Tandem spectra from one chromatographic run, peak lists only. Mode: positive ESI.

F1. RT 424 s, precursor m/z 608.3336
309.130 19
311.258 15
350.155 12
398.007 12
403.270 12
492.220 81
493.223 11
564.297 13
605.428 18
608.340 100

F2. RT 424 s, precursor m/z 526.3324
114.056 7
116.069 5
123.118 5
179.180 8
276.229 7
300.148 8
508.326 100
508.397 6
509.330 65
510.333 16

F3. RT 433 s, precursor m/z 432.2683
142.090 19
307.147 10
364.676 11
367.387 10
372.251 22
373.255 16
374.274 11
430.321 13
430.396 16
432.272 100

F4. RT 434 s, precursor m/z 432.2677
142.087 6
232.082 4
350.268 13
372.252 40
373.254 7
374.262 8
429.326 4
430.242 4
430.316 4
432.271 100

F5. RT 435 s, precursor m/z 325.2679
203.120 12
207.171 15
211.097 12
232.128 12
295.176 12
306.258 12
309.219 11
323.217 16
323.253 21
325.270 100

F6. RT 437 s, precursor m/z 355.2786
173.168 7
220.928 9
226.079 7
252.912 7
288.921 8
332.304 7
332.663 7
338.383 6
353.067 8
355.282 100

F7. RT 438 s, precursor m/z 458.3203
181.088 2
205.119 2
219.095 2
246.115 3
261.128 2
272.204 2
315.236 3
418.264 3
456.297 2
458.325 100

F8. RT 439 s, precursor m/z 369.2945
119.086 9
157.098 6
192.092 7
269.126 6
285.218 6
302.247 7
329.133 5
350.268 11
367.298 8
369.298 100

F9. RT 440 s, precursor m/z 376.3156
109.105 3
149.187 3
214.098 2
215.177 3
249.184 2
254.935 2
259.177 2
298.320 2
374.282 2
376.319 100

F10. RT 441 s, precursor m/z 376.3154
171.926 1
180.991 1
206.799 1
247.174 1
288.884 1
317.020 1
348.211 1
374.234 2
374.304 2
376.320 100

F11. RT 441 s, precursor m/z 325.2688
114.058 7
138.069 6
214.115 8
262.929 6
287.229 6
297.187 8
305.249 13
306.255 8
323.256 11
325.271 100

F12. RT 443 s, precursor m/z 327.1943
111.124 4
221.126 5
222.187 4
233.014 4
286.310 6
324.391 5
325.029 5
325.272 100
325.318 4
327.197 81

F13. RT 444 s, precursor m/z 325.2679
109.028 100
137.154 69
179.175 83
207.171 81
229.950 78
267.275 90
271.082 89
271.249 74
282.031 78
299.905 89

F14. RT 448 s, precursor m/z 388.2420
186.044 8
193.083 7
194.067 7
291.297 6
307.227 8
317.183 7
356.110 7
358.028 7
385.258 9
388.247 100

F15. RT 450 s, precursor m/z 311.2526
107.970 6
142.850 8
159.120 9
174.938 7
235.118 6
237.127 8
250.168 8
309.131 13
309.199 10
311.257 100

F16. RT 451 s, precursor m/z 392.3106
220.167 8
221.175 34
222.180 6
236.161 7
250.178 14
251.181 4
290.208 10
374.302 15
390.264 5
392.313 100

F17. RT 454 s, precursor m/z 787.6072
166.084 4
222.109 12
262.176 7
392.314 34
393.314 10
417.304 7
418.292 100
419.298 23
420.289 6
422.302 5

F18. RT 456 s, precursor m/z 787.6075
166.084 6
222.111 3
262.177 8
374.295 3
392.313 27
393.316 7
418.293 100
419.296 25
420.292 4

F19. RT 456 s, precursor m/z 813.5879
222.110 15
262.180 7
392.315 6
418.293 100
419.296 39
420.296 11
420.304 9
422.303 9
604.285 6
813.595 8

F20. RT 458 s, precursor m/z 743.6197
222.994 8
262.179 12
374.302 100
375.304 40
392.319 8
393.313 12
415.337 8
504.331 11
592.362 9
713.268 8

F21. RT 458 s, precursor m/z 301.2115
144.097 6
177.050 5
189.094 5
211.071 6
218.009 5
258.276 9
268.750 6
279.232 5
282.248 4
301.213 100

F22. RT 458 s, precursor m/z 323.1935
127.107 4
172.101 5
217.166 4
260.932 4
270.280 4
307.277 5
307.307 4
309.734 4
321.261 6
323.197 100

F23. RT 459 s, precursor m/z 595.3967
262.178 9
316.232 10
317.180 100
318.182 27
335.189 63
336.193 14
337.193 7
437.197 7
459.170 7
592.347 7

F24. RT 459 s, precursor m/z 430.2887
228.121 5
262.139 5
301.198 6
317.177 7
318.178 4
333.149 6
362.229 12
372.249 5
428.300 5
430.293 100

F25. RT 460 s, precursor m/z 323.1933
109.100 3
110.100 3
166.027 3
261.253 3
285.275 4
289.171 4
318.183 4
321.174 4
321.252 4
323.197 100

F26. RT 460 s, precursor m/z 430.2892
190.048 5
206.113 5
226.944 4
262.138 3
317.175 4
335.195 3
344.221 9
350.279 3
362.231 4
430.293 100

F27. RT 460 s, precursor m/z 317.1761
109.100 10
110.971 13
129.071 8
137.133 8
179.146 9
240.131 9
279.231 14
308.226 8
315.220 15
317.178 100

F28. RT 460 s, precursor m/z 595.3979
209.086 6
225.158 6
316.740 6
317.179 100
318.183 29
322.079 6
335.190 51
336.190 17
339.174 8
574.487 6

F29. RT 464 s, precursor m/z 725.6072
265.112 8
304.186 11
371.165 8
372.301 6
373.650 7
374.304 100
375.308 48
376.315 9
679.369 9
723.452 6

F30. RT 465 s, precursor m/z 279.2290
95.088 16
107.083 16
109.101 40
123.116 33
187.147 17
261.226 13
277.102 17
277.140 13
277.179 22
279.233 100

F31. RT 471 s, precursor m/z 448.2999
152.074 10
163.111 11
278.150 11
313.200 15
325.266 11
327.196 12
328.858 12
376.248 17
446.247 13
448.302 100

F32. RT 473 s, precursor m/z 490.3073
131.071 7
220.937 8
266.134 11
288.919 7
377.186 7
404.009 8
429.231 7
447.924 9
487.193 9
490.311 100

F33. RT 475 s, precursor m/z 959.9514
150.100 7
170.086 13
266.138 8
288.914 7
490.314 100
491.315 30
493.320 10
508.874 7
525.325 8
798.100 7

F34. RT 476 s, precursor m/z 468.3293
123.082 6
189.088 6
193.166 6
242.147 16
244.151 10
435.496 8
450.320 100
451.324 44
452.327 11
466.531 34

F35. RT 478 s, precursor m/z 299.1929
97.991 4
107.085 5
150.137 4
158.130 5
220.214 7
221.221 5
238.215 6
256.230 6
279.176 5
299.195 100

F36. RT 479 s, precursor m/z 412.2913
170.005 8
205.099 8
205.199 9
299.197 27
300.200 19
315.229 9
376.320 100
377.321 27
394.196 8
412.295 58

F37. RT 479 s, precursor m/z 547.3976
105.070 12
183.113 12
293.180 69
294.180 26
311.190 100
312.193 17
329.202 28
508.349 11
545.360 20
545.400 24

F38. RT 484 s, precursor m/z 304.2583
113.065 10
143.923 9
162.964 9
209.123 7
224.137 8
262.896 8
282.070 7
285.174 6
301.114 9
304.263 100

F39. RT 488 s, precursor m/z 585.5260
301.142 6
304.168 5
304.217 6
304.262 100
305.265 23
307.269 6
339.236 6
447.907 5
540.298 5
582.381 7

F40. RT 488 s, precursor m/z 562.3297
176.068 6
241.106 10
242.113 1
295.118 3
336.145 2
338.159 14
339.159 3
340.161 2
560.325 2
562.335 100

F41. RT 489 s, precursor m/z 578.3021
204.134 56
226.950 56
228.127 79
297.080 60
301.145 56
307.227 100
312.236 64
315.113 65
526.417 57
528.794 58

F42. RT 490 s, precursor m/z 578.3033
264.930 9
273.186 10
329.205 9
355.130 9
377.221 8
387.217 11
487.428 9
551.285 10
575.418 14
578.309 100

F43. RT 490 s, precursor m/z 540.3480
125.127 7
161.137 7
189.168 8
266.215 8
276.903 9
314.160 15
522.342 100
523.344 52
524.344 9
540.356 8

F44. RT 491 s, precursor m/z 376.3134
95.085 10
105.065 5
306.212 5
311.186 6
313.224 6
333.177 5
336.871 6
361.315 7
374.295 11
376.317 100

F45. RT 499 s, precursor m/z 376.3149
138.132 4
139.110 3
153.060 3
237.148 3
278.176 3
314.293 3
322.309 6
323.316 4
374.239 4
376.317 100

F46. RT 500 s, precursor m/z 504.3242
163.030 4
176.068 7
237.108 4
244.089 3
278.132 4
280.153 23
281.153 7
501.343 5
502.313 4
504.329 100

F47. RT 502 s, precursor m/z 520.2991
137.093 6
239.130 6
319.139 7
320.891 7
393.048 9
496.204 6
517.365 7
518.284 6
518.324 6
520.305 100

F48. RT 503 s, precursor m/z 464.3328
115.073 5
123.080 5
137.060 5
137.147 7
187.148 5
256.155 7
374.268 6
413.199 5
462.316 20
464.336 100

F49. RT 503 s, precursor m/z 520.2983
157.103 6
224.892 7
237.238 6
259.096 7
261.138 6
376.310 7
423.228 7
502.185 6
517.353 6
520.304 100

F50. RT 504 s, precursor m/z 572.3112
90.976 8
176.068 12
266.095 7
280.150 19
281.152 11
285.144 8
504.330 100
505.335 39
506.340 12
572.319 8

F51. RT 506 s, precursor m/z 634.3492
158.965 10
194.077 9
324.145 10
362.929 20
380.166 25
476.296 20
477.300 13
548.319 35
587.220 9
634.354 100

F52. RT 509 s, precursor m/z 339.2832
136.007 8
206.910 10
275.186 9
281.175 8
295.230 7
299.186 12
337.099 8
337.235 23
337.296 8
339.285 100

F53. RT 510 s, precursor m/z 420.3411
150.086 8
220.939 7
248.199 7
249.208 30
278.206 17
290.209 31
402.333 25
403.338 7
418.295 7
420.344 100

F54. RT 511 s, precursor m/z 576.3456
176.067 8
226.950 2
255.121 10
256.121 3
309.135 2
352.172 22
353.174 7
362.232 1
574.338 2
576.351 100

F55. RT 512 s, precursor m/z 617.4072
296.184 25
393.233 36
394.241 26
424.825 8
435.164 8
452.793 8
476.295 12
615.416 9
615.485 8
617.408 100

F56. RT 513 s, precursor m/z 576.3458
176.068 4
255.122 7
256.124 2
309.131 2
344.221 1
350.155 1
352.173 15
353.176 4
408.200 1
576.352 100

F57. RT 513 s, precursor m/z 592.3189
121.068 4
123.085 4
263.163 5
423.236 6
543.355 4
552.379 4
577.422 9
578.424 11
589.405 7
592.324 100

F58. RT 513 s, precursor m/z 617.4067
296.184 45
340.296 8
362.229 12
393.236 43
394.231 14
395.181 8
476.302 8
477.303 8
615.411 8
617.413 100

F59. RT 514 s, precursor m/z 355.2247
136.111 4
203.145 4
288.916 8
304.220 3
306.165 4
317.303 4
320.303 3
325.873 4
336.301 6
355.227 100

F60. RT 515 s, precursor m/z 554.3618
109.102 9
149.129 8
167.140 8
207.175 12
280.918 9
328.173 10
355.231 12
536.358 100
537.361 58
538.350 12

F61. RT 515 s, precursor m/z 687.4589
296.939 11
348.875 10
354.894 9
355.229 100
356.226 15
357.207 11
444.791 9
459.809 10
552.337 10
655.353 10

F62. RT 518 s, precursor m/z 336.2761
121.103 24
131.085 18
142.123 20
186.106 21
258.270 18
262.212 18
312.932 23
329.190 19
333.207 19
336.279 100

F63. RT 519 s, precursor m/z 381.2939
270.070 10
281.152 9
305.669 9
328.284 11
331.219 9
337.727 11
339.163 12
368.153 9
379.183 10
381.300 100

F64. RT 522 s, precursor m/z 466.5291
209.149 7
214.246 8
261.099 8
400.967 7
406.354 8
418.695 9
419.212 7
423.251 20
446.233 8
466.536 100

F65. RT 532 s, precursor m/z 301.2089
135.050 7
136.121 8
181.090 8
190.166 7
222.125 9
257.246 23
258.249 51
276.266 13
277.961 7
301.212 100

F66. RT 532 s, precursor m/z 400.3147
159.977 2
174.094 2
215.045 2
271.095 2
301.213 4
302.224 2
303.131 2
304.706 2
335.252 3
400.317 100

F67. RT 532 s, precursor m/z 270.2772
148.973 6
155.103 5
171.105 7
185.881 6
223.206 6
235.872 5
270.279 100

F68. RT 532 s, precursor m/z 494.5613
226.950 9
247.722 7
288.921 11
296.199 8
385.305 10
451.245 7
492.256 7
492.411 7
492.446 7
494.568 100

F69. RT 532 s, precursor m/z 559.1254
186.033 10
225.041 9
286.325 8
301.212 100
302.214 12
303.218 18
332.223 8
335.208 8
489.108 12
556.366 11

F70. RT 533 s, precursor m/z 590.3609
176.069 7
269.139 11
308.149 7
324.140 8
331.211 9
344.217 8
381.175 9
548.321 7
551.436 10
590.365 100

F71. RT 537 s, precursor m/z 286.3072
73.101 6
123.041 7
139.107 6
158.967 9
220.934 7
240.174 7
249.190 7
284.298 7
284.326 11
286.311 100

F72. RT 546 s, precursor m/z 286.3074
173.152 8
202.992 6
220.930 5
223.199 5
231.182 7
241.221 8
276.237 5
284.295 65
284.338 5
286.310 100

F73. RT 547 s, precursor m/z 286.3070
102.096 25
207.107 45
215.214 27
220.937 58
222.006 33
231.176 28
268.304 27
270.263 28
272.154 28
284.294 100

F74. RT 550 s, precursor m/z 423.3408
164.063 7
177.169 8
193.072 7
220.938 8
227.037 7
238.942 7
288.918 14
291.150 7
306.125 8
423.344 100

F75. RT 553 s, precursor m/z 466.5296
198.111 3
199.992 3
258.020 3
330.919 3
350.867 3
352.166 3
353.305 8
423.285 3
435.389 3
466.535 100

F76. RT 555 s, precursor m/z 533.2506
302.189 7
446.236 7
460.232 10
461.267 17
462.239 8
474.241 15
505.258 8
506.250 9
518.232 8
533.254 100

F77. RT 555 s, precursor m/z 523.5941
113.135 11
252.070 13
270.317 26
313.162 14
348.229 12
389.834 11
520.329 13
520.388 17
520.583 20
523.598 100

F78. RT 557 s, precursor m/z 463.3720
213.239 37
217.894 38
242.283 100
260.170 47
330.105 49
363.259 47
403.354 75
404.372 48
423.260 43
463.371 46

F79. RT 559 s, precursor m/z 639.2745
226.954 32
315.247 12
332.296 15
430.906 13
466.232 13
492.208 11
504.249 13
552.272 27
553.282 13
639.280 100

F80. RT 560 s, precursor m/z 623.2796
211.131 10
503.249 10
505.239 9
545.256 24
546.256 22
564.274 11
573.247 13
605.277 11
620.418 14
623.281 100

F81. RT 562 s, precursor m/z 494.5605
226.949 10
242.286 5
244.182 4
251.129 5
270.314 6
288.917 10
356.909 7
362.925 5
491.387 6
494.568 100

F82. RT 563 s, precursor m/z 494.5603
226.954 7
250.112 3
270.326 3
288.922 10
362.924 4
381.303 4
391.215 3
492.243 3
492.560 7
494.566 100

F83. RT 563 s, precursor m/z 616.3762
176.069 17
194.078 20
226.950 9
308.147 12
324.141 10
344.216 9
380.168 20
548.320 20
549.317 13
616.379 100

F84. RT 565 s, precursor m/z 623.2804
503.254 4
535.267 3
545.253 22
546.257 12
564.272 3
573.249 8
574.256 4
605.276 7
606.278 4
623.286 100

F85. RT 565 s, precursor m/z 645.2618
226.947 11
226.980 12
237.008 11
277.142 14
312.940 11
442.867 10
585.255 12
624.392 12
642.450 11
645.267 100

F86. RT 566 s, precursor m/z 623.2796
420.889 8
422.245 9
485.233 7
545.255 29
546.260 13
564.268 8
573.249 18
605.277 11
620.422 8
623.286 100

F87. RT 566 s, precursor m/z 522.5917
113.898 6
174.961 6
186.019 8
249.146 7
332.281 7
417.738 6
443.131 7
479.350 8
520.581 13
522.597 100

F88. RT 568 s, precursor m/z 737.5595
128.965 5
158.967 5
223.155 5
226.954 7
305.255 5
362.951 5
734.511 4
735.329 4
735.470 6
737.566 100

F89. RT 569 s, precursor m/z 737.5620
194.117 1
226.951 2
350.286 1
457.329 2
482.751 1
686.839 1
734.489 2
735.492 2
736.012 1
737.567 100

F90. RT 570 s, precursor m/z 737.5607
158.962 3
200.959 3
226.949 5
301.149 3
430.914 3
504.123 3
669.497 3
735.431 3
735.488 3
737.569 100

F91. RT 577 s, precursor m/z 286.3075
215.060 7
220.934 10
239.140 6
240.916 6
253.165 9
265.181 9
276.179 7
284.296 14
284.325 9
286.310 100

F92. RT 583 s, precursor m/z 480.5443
140.958 10
176.130 10
194.033 11
242.277 13
354.313 12
360.170 12
459.805 10
477.361 9
478.527 12
480.548 100

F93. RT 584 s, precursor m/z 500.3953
90.979 12
149.136 15
188.105 14
226.950 48
320.869 18
362.925 16
401.342 15
413.786 13
449.387 12
500.400 100

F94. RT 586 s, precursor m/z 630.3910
158.963 16
226.952 32
344.217 19
380.165 17
381.171 17
476.298 32
477.299 31
548.319 100
549.323 28
630.394 37

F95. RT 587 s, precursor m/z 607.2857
263.125 7
460.222 10
461.226 6
492.241 7
493.254 6
508.327 6
547.268 41
548.273 18
590.407 6
607.290 100

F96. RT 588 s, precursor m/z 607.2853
460.222 5
461.236 5
505.231 4
506.249 3
547.270 19
548.272 9
579.294 3
604.411 5
605.423 4
607.292 100

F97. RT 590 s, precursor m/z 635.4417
158.964 16
207.099 14
226.953 29
362.924 47
421.233 16
430.913 44
590.413 18
633.151 39
633.432 16
635.449 100

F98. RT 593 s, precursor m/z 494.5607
226.955 4
255.119 3
288.923 3
290.293 2
310.207 2
362.921 3
404.883 2
455.356 3
492.544 8
494.566 100

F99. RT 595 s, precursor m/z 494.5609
158.075 2
217.193 2
226.954 5
237.149 2
252.883 2
288.925 3
302.138 2
400.186 2
492.547 3
494.564 100

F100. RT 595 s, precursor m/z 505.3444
107.085 11
176.066 12
185.157 24
225.071 12
256.252 12
265.170 11
322.865 11
373.208 11
472.265 11
505.351 100

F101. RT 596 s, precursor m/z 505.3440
167.144 12
168.147 5
241.179 7
311.944 4
320.866 6
418.304 8
429.713 5
465.330 9
503.301 5
505.349 100

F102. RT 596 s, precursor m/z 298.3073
141.976 4
173.058 5
177.002 5
184.892 5
203.761 4
218.879 4
220.943 4
278.156 5
287.208 5
298.310 100

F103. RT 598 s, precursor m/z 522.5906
163.997 3
184.891 3
373.177 4
388.857 3
456.833 3
469.406 4
488.835 3
489.293 4
520.577 5
522.595 100

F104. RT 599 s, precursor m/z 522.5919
243.045 2
246.040 4
270.315 6
276.202 2
336.920 2
454.329 2
454.371 4
520.396 3
520.581 3
522.597 100

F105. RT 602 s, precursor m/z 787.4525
135.006 8
276.132 6
289.174 8
361.247 6
405.223 9
445.900 7
467.312 7
548.312 10
589.821 7
787.458 100

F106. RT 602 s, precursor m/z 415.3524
107.087 9
133.102 10
150.063 10
175.117 17
177.158 15
198.133 13
203.177 9
271.249 10
397.338 12
415.356 100

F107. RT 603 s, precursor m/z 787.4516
158.962 11
167.114 7
226.951 19
294.940 6
369.227 6
430.920 7
513.108 6
753.014 8
785.454 7
787.460 100

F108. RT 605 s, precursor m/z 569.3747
158.963 13
226.951 44
294.937 17
311.185 11
353.204 9
362.929 30
430.912 11
566.390 13
567.378 9
569.379 100

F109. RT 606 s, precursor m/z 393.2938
158.966 4
226.956 8
249.118 4
323.867 4
327.967 4
369.820 4
373.162 5
390.267 6
391.152 4
393.297 100

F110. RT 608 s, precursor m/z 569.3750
158.963 14
226.952 27
330.090 11
362.923 35
363.939 14
429.239 12
430.908 12
468.273 11
532.370 11
569.380 100

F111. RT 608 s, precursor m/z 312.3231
125.107 6
201.105 5
214.126 5
253.897 5
256.262 11
272.292 5
296.285 5
312.326 100

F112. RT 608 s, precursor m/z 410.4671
108.098 25
119.081 23
301.145 69
302.141 27
321.344 26
328.652 23
334.280 25
349.039 33
371.167 27
410.468 100

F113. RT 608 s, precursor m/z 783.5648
226.950 7
264.950 4
301.141 8
393.298 100
394.300 24
395.303 4
413.266 58
414.270 13
454.292 4
716.537 4

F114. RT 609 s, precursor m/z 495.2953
131.087 2
158.962 4
226.951 10
231.212 2
242.278 2
270.308 2
362.930 3
420.684 2
492.550 3
495.299 100

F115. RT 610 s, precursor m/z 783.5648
226.952 17
360.317 13
393.300 100
393.355 12
394.301 44
395.301 12
413.266 79
414.273 27
715.515 12
781.504 14

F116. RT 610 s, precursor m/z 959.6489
226.956 11
301.142 14
402.838 10
413.265 100
414.267 46
415.270 17
454.294 12
457.252 15
569.377 28
570.386 21

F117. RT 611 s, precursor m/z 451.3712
158.964 6
173.954 5
335.828 5
352.812 7
379.726 5
413.268 47
414.268 5
426.320 5
449.330 6
451.375 100

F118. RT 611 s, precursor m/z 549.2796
193.014 15
305.139 30
306.142 8
323.148 15
435.253 9
447.211 11
461.238 8
520.246 7
521.288 15
549.285 100

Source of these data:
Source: Cyanobacteria
Mass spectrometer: maXis
Preparation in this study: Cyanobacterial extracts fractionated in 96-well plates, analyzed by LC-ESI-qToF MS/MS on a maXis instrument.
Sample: method: LC-ESI-qToF MS/MS, maXis
Title: Cyanobacteria
